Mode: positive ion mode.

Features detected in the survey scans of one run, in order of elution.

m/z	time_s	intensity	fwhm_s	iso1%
186.954	248	1.5e1	4	-
159.102	248	3.2e1	3	-
141.961	248	2.5e1	6	-
691.266	249	3.0e1	3	-
1066.074	249	2.2e1	4	-
883.844	249	1.4e1	4	-
971.129	249	1.3e1	4	-
1747.234	249	5.2e1	4	-
1749.206	249	2.9e1	3	-
589.094	249	2.6e1	3	-
1151.192	250	7.5e1	3	-
592.072	250	7.3e1	5	-
603.063	250	4.8e1	5	-
1168.143	250	1.9e1	3	-
664.031	250	5.8e1	5	-
591.571	250	3.4e1	4	-
529.091	250	2.4e1	4	-
303.130	251	3.4e1	3	-
708.010	251	1.3e1	4	-
563.177	252	4.6e1	3	-
579.142	252	2.6e1	3	-
581.122	252	2.2e1	3	-
594.093	252	2.0e1	7	-
598.130	253	3.3e1	4	-
186.956	253	1.8e1	3	-
102.020	253	1.8e1	6	-
610.223	254	5.9e1	3	-
113.970	254	4.6e1	7	-
330.225	254	2.8e1	3	-
593.116	255	2.5e1	4	-
112.963	255	1.9e1	4	-
112.020	255	1.3e1	2	-
130.014	255	1.2e1	5	-
169.049	255	1.9e1	4	-
758.158	256	2.1e1	4	-
1838.225	257	5.9e1	3	-
1227.159	257	3.6e1	4	-
653.044	257	2.5e1	4	-
1807.283	257	2.2e1	4	-
593.806	257	1.9e1	4	-
